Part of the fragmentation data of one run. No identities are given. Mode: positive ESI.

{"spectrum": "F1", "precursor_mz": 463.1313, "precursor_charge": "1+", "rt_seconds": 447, "peak_list": [[155.1695, 60], [277.1254, 66], [289.1688, 60], [305.2965, 81], [343.1408, 104], [351.1672, 73], [356.3277, 59], [369.2284, 53], [375.3521, 68], [401.1883, 74], [403.0974, 385], [405.2094, 217], [419.2612, 56], [427.4184, 141], [434.9847, 66], [445.2275, 1000], [446.1336, 324], [454.7351, 167]]}

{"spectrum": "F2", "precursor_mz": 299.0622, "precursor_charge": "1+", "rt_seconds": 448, "peak_list": [[110.9013, 39], [169.0015, 50], [175.1374, 36], [199.2168, 104], [211.1704, 62], [221.1415, 31], [225.1325, 66], [237.1890, 39], [239.2747, 250], [241.2092, 61], [243.1945, 58], [253.2023, 187], [256.9814, 127], [263.1793, 153], [271.1882, 89], [281.2345, 809], [282.0993, 88], [283.0209, 1000]]}

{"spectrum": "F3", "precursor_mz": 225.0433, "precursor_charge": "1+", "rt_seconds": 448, "peak_list": [[96.0803, 95], [100.1123, 172], [105.0333, 198], [123.0804, 98], [126.0910, 133], [128.1077, 89], [137.0961, 151], [143.1176, 126], [165.0553, 84], [165.0996, 410], [166.1593, 1000], [166.8662, 74], [166.9577, 752], [179.1069, 215], [183.1854, 104], [207.1028, 165], [209.0291, 917], [211.0081, 241]]}

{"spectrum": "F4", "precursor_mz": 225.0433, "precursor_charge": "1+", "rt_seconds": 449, "peak_list": [[123.1289, 135], [125.1541, 85], [137.1428, 98], [139.1565, 40], [143.1207, 154], [149.1929, 78], [151.0305, 42], [153.0931, 68], [155.0885, 69], [163.1114, 39], [165.0798, 468], [167.2103, 50], [183.1154, 172], [193.0549, 63], [207.1075, 1000], [208.0843, 83], [209.0215, 776], [211.1135, 138]]}

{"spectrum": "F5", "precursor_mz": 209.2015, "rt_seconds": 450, "peak_list": [[100.1224, 110], [111.0709, 27], [113.0330, 89], [123.1050, 40], [135.1441, 90], [137.1687, 52], [138.0708, 38], [149.0658, 425], [149.9973, 26], [151.1614, 115], [152.1607, 259], [153.1878, 130], [163.1356, 97], [166.1931, 61], [167.1072, 340], [177.2148, 56], [182.1794, 743], [191.1140, 1000]]}

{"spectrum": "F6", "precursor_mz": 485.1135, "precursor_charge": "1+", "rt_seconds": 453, "peak_list": [[123.0418, 76], [133.0864, 59], [137.0965, 78], [154.1228, 46], [164.9204, 70], [181.0854, 57], [193.8865, 39], [195.0999, 62], [223.0932, 62], [237.1095, 44], [253.1387, 58], [267.1171, 56], [311.1447, 40], [325.1573, 56], [353.1905, 67], [377.2873, 44], [425.1812, 118], [485.1129, 1000]]}

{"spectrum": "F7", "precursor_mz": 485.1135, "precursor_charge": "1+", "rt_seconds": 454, "peak_list": [[295.1794, 162], [353.3461, 288], [355.1300, 159], [359.2925, 324], [367.2264, 146], [397.0992, 176], [400.0847, 204], [401.0434, 161], [411.3223, 178], [424.5116, 229], [425.2692, 698], [426.1932, 178], [427.3084, 517], [440.9739, 329], [466.7441, 348], [467.3944, 1000], [468.3908, 489], [476.5030, 225]]}

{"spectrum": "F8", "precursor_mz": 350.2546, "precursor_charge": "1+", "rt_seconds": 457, "peak_list": [[115.0998, 35], [143.0524, 62], [144.1833, 65], [171.0662, 1000], [189.0460, 20], [218.1223, 972], [332.1898, 82], [333.2044, 47]]}

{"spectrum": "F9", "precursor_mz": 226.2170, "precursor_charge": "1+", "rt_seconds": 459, "peak_list": [[69.0790, 27], [86.1118, 854], [100.1181, 1000], [114.1549, 27], [122.0271, 29], [125.8969, 40], [136.1176, 33], [150.1790, 176], [166.1310, 422], [167.1804, 850], [169.1431, 51], [180.2033, 40], [183.1902, 30], [184.1440, 94], [185.0498, 49], [196.1771, 33], [208.1597, 520], [209.2133, 124]]}

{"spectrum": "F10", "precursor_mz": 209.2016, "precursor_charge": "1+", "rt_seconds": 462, "peak_list": [[113.0601, 86], [119.1298, 37], [121.0963, 55], [124.0627, 119], [125.1141, 60], [135.0667, 71], [137.1241, 58], [139.1561, 336], [149.0141, 401], [151.0890, 162], [152.1765, 326], [163.1371, 138], [166.0918, 88], [167.0285, 394], [177.1563, 65], [182.1603, 662], [191.0964, 1000], [192.1888, 119]]}

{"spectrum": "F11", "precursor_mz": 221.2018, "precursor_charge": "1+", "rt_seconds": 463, "peak_list": [[108.9965, 31], [113.1203, 38], [125.1552, 125], [137.1262, 28], [147.1503, 62], [149.1436, 29], [151.1670, 37], [161.1558, 169], [163.1268, 162], [165.1556, 195], [175.0791, 176], [177.1527, 71], [179.1489, 181], [193.2436, 215], [203.1118, 1000], [204.1688, 77]]}

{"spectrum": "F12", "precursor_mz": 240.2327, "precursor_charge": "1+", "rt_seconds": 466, "peak_list": [[100.0955, 1000], [123.1040, 125], [136.0679, 107], [140.1207, 91], [150.1977, 33], [155.1138, 46], [169.1779, 63], [180.1732, 176], [181.1434, 833], [182.2231, 172], [184.1401, 46], [194.2321, 47], [195.1200, 35], [196.0417, 49], [204.2080, 75], [210.0976, 34], [222.1960, 505], [223.2776, 226]]}

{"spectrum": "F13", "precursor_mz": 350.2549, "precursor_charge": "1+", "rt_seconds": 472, "peak_list": [[143.0384, 61], [144.1674, 67], [171.0750, 1000], [218.1410, 943], [332.1900, 64], [333.2552, 36]]}

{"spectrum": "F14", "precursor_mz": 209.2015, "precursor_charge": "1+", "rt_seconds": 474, "peak_list": [[100.1241, 75], [107.1386, 21], [109.0644, 20], [113.0741, 34], [124.0919, 47], [126.1592, 20], [135.1064, 50], [139.1359, 161], [149.0397, 171], [151.1794, 64], [163.1507, 72], [167.0757, 148], [173.1513, 39], [177.1284, 34], [181.1551, 43], [182.2260, 318], [191.0868, 562], [209.1982, 1000]]}

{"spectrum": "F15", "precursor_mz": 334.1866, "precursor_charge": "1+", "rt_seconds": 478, "peak_list": [[97.0932, 213], [98.9654, 252], [101.1355, 378], [111.0616, 145], [113.1532, 169], [115.1187, 269], [149.0988, 337], [157.1011, 154], [167.1461, 189], [169.0888, 301], [171.0673, 505], [204.1294, 112], [257.1482, 183], [275.0316, 92], [277.1572, 105], [299.2133, 167], [316.1967, 471], [317.1867, 1000]]}

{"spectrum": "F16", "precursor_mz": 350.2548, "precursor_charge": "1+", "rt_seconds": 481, "peak_list": [[115.1562, 39], [143.0970, 51], [144.0743, 53], [171.1277, 1000], [217.1866, 20], [218.1818, 909], [332.2761, 56], [333.3440, 30]]}

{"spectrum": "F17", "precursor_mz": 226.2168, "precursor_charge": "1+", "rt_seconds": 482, "peak_list": [[100.1231, 749], [123.0513, 144], [136.1307, 47], [140.1316, 26], [142.1618, 24], [150.0503, 234], [166.0737, 634], [167.1840, 1000], [168.1945, 196], [169.1990, 53], [180.1628, 114], [190.1823, 22], [194.1389, 30], [208.1222, 426], [209.2164, 181]]}

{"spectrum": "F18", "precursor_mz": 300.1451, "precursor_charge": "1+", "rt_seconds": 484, "peak_list": [[236.0567, 89], [237.1042, 57], [240.1329, 114], [241.1450, 125], [254.2585, 108], [255.1357, 41], [258.0560, 39], [264.2590, 78], [265.2500, 56], [282.2406, 496], [283.1501, 1000], [290.2484, 48]]}

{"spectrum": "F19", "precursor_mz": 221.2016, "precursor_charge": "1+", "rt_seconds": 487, "peak_list": [[113.0402, 46], [119.1013, 44], [123.0335, 47], [125.1022, 97], [133.0229, 64], [136.0839, 96], [147.1473, 55], [149.1522, 47], [161.0874, 164], [162.0629, 54], [163.1307, 229], [165.1214, 205], [175.0552, 215], [177.1676, 66], [193.1423, 104], [203.1981, 1000], [204.1122, 53], [204.9671, 51]]}

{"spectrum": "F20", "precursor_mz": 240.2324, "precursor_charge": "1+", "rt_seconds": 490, "peak_list": [[100.1074, 988], [123.1030, 138], [124.1121, 38], [136.1682, 45], [137.1259, 50], [141.1740, 325], [153.1358, 40], [154.1260, 51], [180.1893, 166], [181.1691, 1000], [182.1977, 194], [194.2039, 90], [198.1953, 58], [205.0176, 55], [208.0945, 41], [212.1538, 38], [222.0764, 365], [223.2843, 235]]}

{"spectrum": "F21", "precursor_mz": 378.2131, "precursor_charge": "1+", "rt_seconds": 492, "peak_list": [[97.0648, 676], [99.0438, 1000], [101.0596, 763], [110.8645, 430], [115.0751, 744], [123.0800, 708], [124.0666, 517], [132.0515, 487], [161.9637, 531], [174.0979, 536], [180.8931, 457], [275.0037, 624], [290.0884, 553], [308.0582, 439], [339.8486, 472], [343.0815, 511], [360.2776, 536]]}

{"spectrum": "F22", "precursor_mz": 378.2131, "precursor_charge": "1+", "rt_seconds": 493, "peak_list": [[97.1356, 265], [99.0732, 176], [101.0830, 125], [113.1094, 135], [115.1500, 123], [123.1408, 143], [141.1551, 107], [157.1608, 119], [195.0697, 243], [291.1893, 111], [292.9604, 120], [318.2172, 319], [320.2329, 221], [333.8044, 201], [343.2969, 143], [360.3203, 1000], [361.1751, 660], [361.8047, 107]]}

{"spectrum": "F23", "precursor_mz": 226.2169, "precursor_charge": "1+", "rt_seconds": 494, "peak_list": [[86.1008, 267], [100.1318, 255], [123.0795, 68], [126.1596, 11], [127.1441, 25], [136.0952, 10], [137.1761, 19], [150.1079, 106], [152.1457, 16], [155.1348, 16], [165.1332, 14], [167.1939, 333], [168.1964, 63], [169.1974, 27], [180.2070, 22], [184.1558, 21], [208.2249, 201], [226.2162, 1000]]}

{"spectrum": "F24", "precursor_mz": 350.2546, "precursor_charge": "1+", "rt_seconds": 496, "peak_list": [[115.0082, 33], [143.0899, 65], [144.1280, 68], [171.0883, 1000], [218.0987, 910], [332.1337, 78], [333.2093, 51]]}

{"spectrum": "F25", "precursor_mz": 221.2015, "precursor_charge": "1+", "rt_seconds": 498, "peak_list": [[113.1267, 78], [123.0536, 57], [125.1389, 112], [133.1056, 27], [147.1815, 34], [151.1803, 51], [161.1951, 218], [162.0223, 107], [163.1994, 220], [165.1851, 93], [177.1641, 111], [179.1955, 170], [186.0526, 50], [189.1363, 54], [195.1971, 34], [201.9393, 31], [203.1411, 1000], [204.2127, 117]]}

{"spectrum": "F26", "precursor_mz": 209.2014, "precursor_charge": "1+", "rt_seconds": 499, "peak_list": [[100.0629, 101], [113.1126, 36], [121.0957, 34], [123.1389, 44], [124.1576, 83], [133.1551, 31], [135.0936, 79], [139.0955, 263], [149.0550, 243], [151.1755, 133], [152.1228, 284], [153.1134, 129], [163.1160, 144], [167.1383, 225], [177.1148, 34], [182.2225, 506], [191.1180, 1000], [192.1583, 180]]}

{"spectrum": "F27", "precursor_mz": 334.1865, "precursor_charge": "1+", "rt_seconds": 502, "peak_list": [[97.1218, 377], [99.1386, 209], [101.0923, 397], [109.0194, 185], [111.1024, 177], [113.0653, 327], [115.0754, 352], [149.1440, 245], [155.0829, 152], [157.0124, 263], [167.0014, 228], [169.1703, 210], [171.1621, 358], [257.0298, 159], [267.1808, 133], [299.1348, 256], [316.2036, 311], [317.0714, 1000]]}

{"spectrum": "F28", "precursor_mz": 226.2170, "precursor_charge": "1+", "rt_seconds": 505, "peak_list": [[72.0812, 11], [86.1227, 198], [100.0715, 215], [123.1497, 39], [126.1314, 21], [141.1883, 120], [150.1323, 84], [166.1959, 214], [167.1479, 378], [169.2175, 34], [185.1293, 20], [208.2546, 169], [209.9559, 10], [226.2188, 1000]]}

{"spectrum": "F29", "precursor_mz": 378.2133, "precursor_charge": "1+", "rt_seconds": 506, "peak_list": [[97.0642, 991], [106.1402, 579], [113.0597, 608], [123.0807, 1000], [128.8850, 457], [134.0462, 453], [141.0921, 895], [158.9441, 465], [176.1682, 489], [278.2147, 615], [354.7136, 507], [360.1943, 508]]}

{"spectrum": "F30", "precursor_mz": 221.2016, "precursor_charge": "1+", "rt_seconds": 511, "peak_list": [[95.0982, 61], [99.1188, 54], [109.1314, 62], [123.1028, 61], [125.0866, 58], [133.0710, 59], [147.1391, 99], [150.1911, 81], [162.1309, 127], [163.1664, 254], [165.0888, 141], [173.1093, 49], [175.0582, 281], [177.1854, 97], [179.1316, 272], [185.1300, 50], [189.1481, 57], [203.1884, 1000]]}

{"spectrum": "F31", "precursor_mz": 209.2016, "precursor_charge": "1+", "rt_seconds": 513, "peak_list": [[109.0680, 37], [113.0604, 67], [133.1501, 34], [135.1072, 79], [137.1638, 29], [139.1678, 187], [149.0310, 356], [151.1132, 193], [152.1077, 252], [153.1422, 129], [163.1780, 86], [165.1393, 31], [167.0316, 265], [173.1860, 46], [177.1884, 32], [182.2041, 308], [191.1139, 1000], [192.2300, 169]]}

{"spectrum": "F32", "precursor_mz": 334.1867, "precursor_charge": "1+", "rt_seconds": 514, "peak_list": [[97.1365, 497], [99.1325, 229], [101.0361, 399], [109.0647, 274], [111.0974, 116], [113.1019, 308], [131.1557, 110], [149.1801, 251], [154.9917, 116], [157.0475, 147], [167.1026, 229], [171.1416, 410], [187.1234, 98], [247.2106, 117], [274.1807, 122], [299.2408, 150], [316.2168, 364], [317.1854, 1000]]}

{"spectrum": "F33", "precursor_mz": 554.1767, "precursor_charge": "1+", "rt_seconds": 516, "peak_list": [[240.2004, 62], [281.1011, 77], [297.1345, 60], [369.4005, 82], [371.1110, 742], [421.3593, 68], [424.4003, 114], [450.2548, 62], [453.2497, 69], [469.1860, 192], [491.4975, 234], [494.2088, 181], [495.2654, 117], [496.3330, 95], [519.2924, 207], [535.7528, 299], [536.6649, 422], [537.4568, 1000]]}

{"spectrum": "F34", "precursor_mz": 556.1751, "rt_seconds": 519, "peak_list": [[371.2859, 158], [372.9272, 327], [421.8570, 46], [425.2781, 37], [428.2035, 36], [456.1452, 32], [467.3368, 34], [470.9500, 81], [474.2853, 33], [488.4234, 55], [495.3058, 51], [496.2687, 50], [497.1793, 35], [498.1260, 78], [512.3760, 40], [521.1913, 219], [538.1895, 206], [539.3531, 1000]]}

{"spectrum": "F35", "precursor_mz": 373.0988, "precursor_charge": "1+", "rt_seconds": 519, "peak_list": [[109.9603, 21], [149.0453, 41], [151.0421, 32], [266.9997, 129], [267.9983, 72], [268.9963, 540], [270.9742, 25], [283.0487, 115], [283.2621, 24], [285.0107, 255], [286.0105, 153], [287.0074, 1000], [301.0597, 90], [341.0362, 42], [357.0683, 835]]}

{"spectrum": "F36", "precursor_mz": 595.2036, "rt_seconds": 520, "peak_list": [[351.2426, 213], [445.2619, 205], [465.2703, 253], [481.3245, 250], [507.2668, 358], [510.0863, 330], [519.4227, 168], [521.1931, 342], [534.5101, 314], [535.1636, 726], [536.2495, 269], [537.2089, 887], [549.7231, 161], [551.1332, 327], [558.4259, 162], [576.3644, 477], [577.4269, 1000], [587.0221, 203]]}

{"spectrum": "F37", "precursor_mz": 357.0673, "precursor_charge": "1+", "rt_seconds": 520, "peak_list": [[266.9302, 265], [268.0111, 448], [268.9723, 1000], [270.0263, 49], [270.9953, 80], [284.9456, 67], [286.0230, 100], [287.0052, 222], [297.1982, 40], [338.3425, 23], [339.2852, 52], [340.0596, 41], [341.0970, 66]]}

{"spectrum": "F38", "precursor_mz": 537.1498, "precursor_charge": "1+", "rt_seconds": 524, "peak_list": [[281.3152, 106], [282.0840, 154], [363.2410, 161], [377.1968, 106], [387.0338, 145], [449.2146, 158], [453.0533, 122], [459.2514, 138], [463.3124, 114], [477.2005, 635], [478.0337, 131], [479.1618, 747], [493.0783, 316], [504.2839, 241], [518.6625, 235], [519.4500, 1000], [520.1791, 925], [528.1301, 427]]}

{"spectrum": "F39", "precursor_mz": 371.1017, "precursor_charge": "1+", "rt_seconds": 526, "peak_list": [[149.0452, 47], [266.9995, 490], [268.9790, 33], [281.0517, 100], [285.0103, 1000], [299.0625, 56], [339.0391, 31], [355.0705, 774]]}

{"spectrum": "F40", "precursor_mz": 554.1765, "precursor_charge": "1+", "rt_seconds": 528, "peak_list": [[295.1873, 71], [313.2097, 97], [371.1191, 143], [404.0935, 107], [409.1861, 71], [424.3670, 70], [465.4741, 91], [469.3555, 233], [493.9839, 394], [495.4238, 134], [496.3509, 251], [510.2040, 91], [518.5960, 73], [519.3636, 91], [535.7155, 335], [536.7787, 495], [537.4169, 1000], [546.2709, 120]]}

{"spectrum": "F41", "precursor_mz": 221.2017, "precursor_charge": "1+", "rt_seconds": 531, "peak_list": [[95.0935, 20], [125.0515, 64], [137.0835, 22], [147.1161, 67], [149.0542, 93], [161.1190, 178], [162.0380, 28], [175.1547, 129], [177.1378, 71], [179.2206, 159], [193.1654, 58], [203.2044, 1000], [204.1450, 63]]}

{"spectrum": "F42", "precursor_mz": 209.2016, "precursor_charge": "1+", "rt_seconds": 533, "peak_list": [[113.0690, 73], [121.1288, 35], [123.1254, 35], [124.1581, 115], [135.1691, 52], [149.1297, 425], [151.1412, 66], [152.1847, 215], [153.1371, 82], [163.1133, 115], [165.1639, 59], [166.9593, 391], [167.8226, 29], [173.1519, 52], [177.1518, 42], [181.0831, 71], [191.1169, 1000]]}

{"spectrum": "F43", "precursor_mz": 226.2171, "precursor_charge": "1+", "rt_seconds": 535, "peak_list": [[100.0864, 261], [122.0753, 16], [127.0919, 13], [136.0503, 21], [138.1296, 30], [141.1099, 167], [155.1674, 12], [166.0530, 245], [169.1236, 35], [180.1852, 31], [181.8768, 7], [184.2038, 43], [190.0509, 18], [191.9633, 10], [197.0196, 8], [208.0354, 156], [209.1756, 65], [226.2204, 1000]]}

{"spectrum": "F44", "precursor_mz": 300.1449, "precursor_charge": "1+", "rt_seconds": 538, "peak_list": [[169.0178, 44], [212.1061, 58], [228.1905, 38], [240.2568, 111], [241.0664, 118], [254.2099, 59], [259.0132, 43], [264.1906, 36], [282.1379, 287], [283.1147, 1000], [286.1336, 46]]}

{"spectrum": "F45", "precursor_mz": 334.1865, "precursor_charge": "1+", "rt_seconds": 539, "peak_list": [[97.0363, 357], [99.1119, 186], [101.0750, 277], [109.0547, 204], [111.1252, 169], [113.1376, 226], [115.1260, 283], [123.1243, 127], [149.1607, 216], [155.0502, 158], [157.1548, 149], [167.1243, 162], [169.0792, 297], [171.0566, 353], [271.2105, 152], [299.2270, 215], [316.2792, 492], [317.2178, 1000]]}

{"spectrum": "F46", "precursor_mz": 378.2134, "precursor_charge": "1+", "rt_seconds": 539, "peak_list": [[97.0643, 529], [99.0440, 1000], [101.0598, 359], [123.0794, 437], [128.9226, 335], [141.0908, 414], [142.0979, 383], [214.0477, 313], [293.1746, 377], [355.2137, 373], [375.2896, 408]]}

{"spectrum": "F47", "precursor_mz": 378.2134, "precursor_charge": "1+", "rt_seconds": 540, "peak_list": [[97.0872, 189], [99.0716, 530], [115.1433, 172], [123.1194, 168], [139.1202, 120], [141.0607, 128], [157.1447, 147], [195.2342, 143], [248.2646, 349], [315.1967, 179], [318.1069, 206], [319.0927, 239], [320.3603, 161], [337.2381, 120], [342.1533, 181], [343.1197, 288], [360.2590, 1000], [361.2222, 875]]}

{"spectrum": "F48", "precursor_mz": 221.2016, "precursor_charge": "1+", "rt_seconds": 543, "peak_list": [[109.0629, 38], [111.0559, 40], [113.0826, 37], [125.0018, 38], [133.0987, 72], [135.1418, 55], [136.1646, 37], [151.1061, 26], [161.1806, 88], [162.2026, 67], [163.1776, 287], [165.1206, 107], [175.1103, 268], [177.1462, 81], [179.0497, 145], [193.1185, 82], [203.1054, 1000], [203.9917, 128]]}

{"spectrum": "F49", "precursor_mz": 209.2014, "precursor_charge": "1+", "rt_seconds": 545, "peak_list": [[113.0229, 48], [121.1465, 21], [124.1323, 43], [135.1518, 41], [138.1336, 21], [139.0833, 140], [148.9743, 287], [151.1158, 127], [152.1600, 198], [153.0833, 90], [163.1451, 100], [167.0981, 231], [173.0982, 20], [177.0911, 29], [181.1083, 71], [191.0773, 687], [192.2153, 98], [209.2033, 1000]]}

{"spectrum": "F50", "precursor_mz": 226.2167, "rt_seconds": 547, "peak_list": [[86.1057, 1000], [114.9589, 51], [123.1197, 122], [124.0733, 66], [136.1014, 61], [141.0717, 461], [150.1523, 229], [152.0556, 67], [166.1302, 967], [168.1525, 150], [169.1230, 96], [180.2236, 57], [184.2278, 103], [190.2096, 48], [191.1410, 58], [198.2471, 60], [208.1180, 707], [209.2111, 239]]}

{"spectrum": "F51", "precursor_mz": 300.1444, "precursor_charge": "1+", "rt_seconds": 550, "peak_list": [[182.2307, 50], [212.2698, 64], [237.1637, 43], [240.1587, 106], [241.1483, 118], [243.2320, 35], [253.2727, 36], [264.2821, 86], [265.2242, 93], [282.1696, 345], [283.2462, 1000]]}

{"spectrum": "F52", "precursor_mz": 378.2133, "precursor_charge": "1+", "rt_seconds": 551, "peak_list": [[99.0442, 1000], [115.0752, 712], [123.0805, 768], [123.1461, 360], [128.9422, 418], [152.1617, 372], [152.8334, 394], [163.8403, 402], [164.1054, 437], [197.0978, 359], [208.1792, 370], [230.8663, 328], [234.1707, 430], [242.8977, 371], [331.7655, 334], [355.6839, 385], [360.1133, 538]]}

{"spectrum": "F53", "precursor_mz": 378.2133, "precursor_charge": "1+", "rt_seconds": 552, "peak_list": [[97.1139, 82], [99.1089, 106], [101.1268, 47], [111.1349, 62], [123.1494, 45], [141.0251, 40], [157.1759, 69], [159.1420, 64], [248.2052, 69], [293.1584, 52], [317.9359, 55], [320.2621, 38], [332.2433, 45], [343.1909, 58], [360.2538, 367], [361.1622, 244], [369.2855, 41], [378.2109, 1000]]}

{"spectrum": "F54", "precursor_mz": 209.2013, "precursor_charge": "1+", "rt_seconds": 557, "peak_list": [[82.8921, 29], [99.0549, 30], [109.1266, 53], [113.1318, 78], [121.1390, 55], [124.1570, 129], [133.0520, 22], [137.1065, 49], [139.0729, 338], [149.0261, 562], [151.1548, 130], [153.1794, 153], [167.0836, 388], [173.1724, 38], [177.1698, 55], [181.1885, 106], [191.0776, 1000], [192.1803, 227]]}

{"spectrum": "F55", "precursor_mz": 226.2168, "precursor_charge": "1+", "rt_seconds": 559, "peak_list": [[54.9813, 25], [86.0822, 679], [100.0819, 788], [128.1275, 29], [140.0364, 28], [141.1535, 397], [152.0099, 24], [165.2021, 41], [166.1517, 647], [167.2061, 1000], [168.1320, 132], [184.1841, 86], [192.0822, 61], [194.1275, 24], [198.2299, 42], [199.1775, 22], [208.0807, 609], [209.1797, 213]]}

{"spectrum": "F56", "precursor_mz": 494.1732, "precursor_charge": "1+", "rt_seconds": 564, "peak_list": [[283.3299, 88], [285.3416, 84], [295.0422, 116], [405.4370, 119], [409.0196, 306], [410.0699, 105], [431.0524, 128], [433.0670, 184], [434.1973, 175], [435.2301, 311], [436.1912, 139], [437.3188, 259], [457.5084, 91], [459.2589, 114], [475.4152, 575], [476.3519, 644], [477.3511, 1000], [485.6751, 112]]}

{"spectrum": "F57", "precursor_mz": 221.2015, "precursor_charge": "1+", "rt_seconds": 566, "peak_list": [[111.0097, 144], [123.0653, 43], [132.8921, 94], [136.1172, 51], [149.1278, 60], [151.1375, 132], [159.0747, 81], [161.9863, 64], [163.1683, 328], [165.1173, 139], [175.0981, 238], [177.1032, 163], [178.0007, 47], [179.1253, 201], [185.1447, 77], [193.1344, 79], [203.1737, 1000], [204.0952, 50]]}

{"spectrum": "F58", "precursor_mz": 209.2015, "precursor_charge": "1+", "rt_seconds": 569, "peak_list": [[99.9288, 157], [121.0533, 55], [123.1307, 83], [124.0906, 92], [125.0835, 86], [138.0699, 36], [139.0506, 218], [149.0717, 343], [151.1395, 127], [152.1807, 260], [153.1628, 85], [163.1205, 177], [165.1335, 36], [167.0591, 412], [173.2039, 40], [181.2250, 68], [191.1334, 1000], [192.1458, 246]]}

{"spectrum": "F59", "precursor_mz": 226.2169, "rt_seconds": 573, "peak_list": [[86.1216, 280], [100.1337, 269], [123.1365, 39], [136.1099, 23], [137.9019, 36], [140.1653, 24], [141.1798, 206], [150.1047, 109], [165.1286, 21], [166.1485, 199], [167.0955, 351], [168.1902, 77], [169.1689, 20], [180.1138, 28], [184.1841, 38], [208.1855, 199], [209.2521, 118], [226.2204, 1000]]}

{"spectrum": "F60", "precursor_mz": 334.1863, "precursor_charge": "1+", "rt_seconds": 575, "peak_list": [[97.0556, 364], [99.0661, 164], [101.1174, 377], [109.1301, 203], [111.1336, 142], [113.0278, 435], [115.0551, 228], [141.0734, 172], [149.1477, 237], [155.1772, 139], [157.0824, 161], [167.0560, 218], [169.0821, 351], [171.1350, 375], [257.0731, 232], [299.1126, 263], [316.2071, 393], [317.1294, 1000]]}

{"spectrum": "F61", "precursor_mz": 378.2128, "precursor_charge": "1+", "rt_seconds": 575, "peak_list": [[97.0646, 461], [99.0442, 1000], [105.8986, 333], [112.8700, 430], [115.0750, 714], [123.0790, 432], [131.8315, 422], [167.9404, 435], [170.1059, 390], [206.9325, 382]]}

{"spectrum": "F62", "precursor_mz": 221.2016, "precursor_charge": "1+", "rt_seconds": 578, "peak_list": [[109.1456, 36], [113.1417, 82], [123.0867, 39], [125.0663, 42], [133.1140, 57], [136.0560, 50], [149.1293, 56], [151.1248, 47], [161.1218, 235], [162.0368, 56], [163.0995, 123], [164.0429, 53], [175.1113, 214], [177.1679, 48], [179.1254, 118], [193.2015, 77], [203.1582, 1000], [204.1370, 140]]}

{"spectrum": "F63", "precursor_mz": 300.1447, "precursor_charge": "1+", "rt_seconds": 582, "peak_list": [[236.0863, 54], [239.2850, 46], [240.1807, 110], [240.9084, 71], [255.1149, 42], [282.1460, 610], [283.1248, 1000]]}

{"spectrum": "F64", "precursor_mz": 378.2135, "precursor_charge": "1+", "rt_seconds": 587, "peak_list": [[97.0647, 517], [98.8879, 338], [99.0438, 604], [101.0596, 1000], [112.1487, 321], [116.0402, 342], [123.0801, 807], [128.9532, 419], [131.0692, 459], [134.8635, 368], [141.0916, 527], [164.8209, 381], [169.8003, 386], [241.9383, 368], [285.9341, 370], [360.1275, 437], [361.1089, 411]]}

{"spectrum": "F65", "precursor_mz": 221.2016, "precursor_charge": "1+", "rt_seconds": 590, "peak_list": [[62.9159, 28], [109.1433, 87], [123.1319, 90], [125.0878, 89], [133.1107, 59], [136.1447, 35], [137.1170, 20], [159.1191, 32], [161.1931, 132], [162.1450, 78], [177.2034, 84], [179.1214, 73], [193.2224, 128], [203.1979, 1000], [204.2029, 51]]}

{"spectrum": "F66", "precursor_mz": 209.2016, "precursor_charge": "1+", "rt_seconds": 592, "peak_list": [[95.0533, 20], [113.0924, 50], [121.1587, 72], [123.1257, 25], [124.1668, 94], [125.1422, 28], [149.0834, 402], [151.0347, 150], [153.1951, 99], [163.1558, 122], [166.1682, 84], [167.1280, 343], [181.0639, 67], [182.2249, 401], [191.0763, 1000], [192.2089, 103]]}

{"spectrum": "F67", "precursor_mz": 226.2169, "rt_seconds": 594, "peak_list": [[86.1152, 650], [121.0515, 29], [122.1373, 51], [123.1579, 81], [125.1250, 30], [136.1584, 38], [139.0856, 33], [141.1140, 375], [149.9580, 250], [152.0723, 31], [154.1623, 27], [155.0820, 105], [166.0712, 653], [167.1529, 1000], [169.1974, 139], [185.2354, 36], [208.1505, 523], [209.0715, 146]]}

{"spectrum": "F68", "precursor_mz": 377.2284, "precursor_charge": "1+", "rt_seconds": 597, "peak_list": [[97.0645, 403], [99.0439, 1000], [104.0326, 421], [113.0601, 506], [123.0809, 565], [141.0914, 438], [191.9036, 349], [273.2873, 328], [314.9961, 373]]}

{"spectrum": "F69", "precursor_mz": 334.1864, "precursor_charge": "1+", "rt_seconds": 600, "peak_list": [[97.0623, 321], [99.0750, 148], [101.1190, 363], [109.1458, 218], [113.0846, 159], [115.1098, 254], [131.0735, 108], [141.1554, 130], [149.1344, 248], [155.1924, 125], [157.0969, 157], [167.0713, 114], [169.1708, 268], [171.0805, 363], [257.1961, 120], [299.1564, 208], [316.1242, 360], [317.2455, 1000]]}

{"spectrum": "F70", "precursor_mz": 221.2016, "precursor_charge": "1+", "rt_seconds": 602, "peak_list": [[111.0245, 40], [121.1237, 26], [123.1334, 75], [137.1497, 46], [147.1865, 32], [150.1779, 29], [159.1580, 29], [162.1007, 40], [163.1723, 202], [164.0993, 27], [175.1194, 127], [178.0924, 30], [179.2289, 166], [193.0817, 179], [203.1143, 1000], [204.0783, 202], [206.0963, 24]]}

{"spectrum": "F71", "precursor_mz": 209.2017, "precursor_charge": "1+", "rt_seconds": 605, "peak_list": [[109.0768, 23], [113.0920, 85], [123.1173, 32], [124.0731, 105], [125.1695, 45], [139.0812, 232], [149.0831, 388], [151.0803, 203], [152.1540, 315], [153.1468, 147], [167.0655, 317], [173.1443, 46], [180.1967, 32], [182.1937, 441], [191.1433, 1000], [192.1451, 238], [193.1435, 28], [206.1530, 67]]}

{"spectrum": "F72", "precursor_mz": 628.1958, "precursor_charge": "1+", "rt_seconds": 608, "peak_list": [[208.9724, 34], [223.0833, 595], [297.1159, 38], [355.2647, 190], [371.0334, 1000], [372.0597, 65], [389.1241, 75], [415.2004, 73], [441.3099, 50], [445.2182, 506], [474.6889, 31], [492.1871, 50], [498.3162, 41], [543.4200, 49], [593.2494, 404], [599.5527, 42], [610.1827, 158], [611.2579, 407]]}

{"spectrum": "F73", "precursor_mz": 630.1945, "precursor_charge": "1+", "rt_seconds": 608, "peak_list": [[207.1389, 215], [208.0479, 132], [223.1848, 314], [225.1974, 255], [297.2996, 135], [357.2623, 125], [371.1661, 471], [372.1479, 212], [373.2301, 942], [445.0994, 331], [445.9774, 115], [447.1362, 274], [497.4411, 141], [562.1621, 114], [570.2946, 117], [594.8738, 1000], [612.3856, 240], [613.3280, 512]]}

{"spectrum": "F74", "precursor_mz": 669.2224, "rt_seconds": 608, "peak_list": [[178.9979, 150], [323.2230, 231], [461.3752, 185], [467.2316, 158], [539.1526, 169], [549.2957, 158], [563.2773, 244], [565.2167, 202], [584.1506, 223], [584.9915, 179], [595.1833, 250], [609.1279, 998], [610.1852, 193], [611.2595, 686], [613.2961, 344], [623.1859, 150], [651.0912, 1000], [652.1048, 247]]}

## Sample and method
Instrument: LTQ Velos ETD
Sample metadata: run type: blank; method: lipidomics LC-MS/MS positive mode
Data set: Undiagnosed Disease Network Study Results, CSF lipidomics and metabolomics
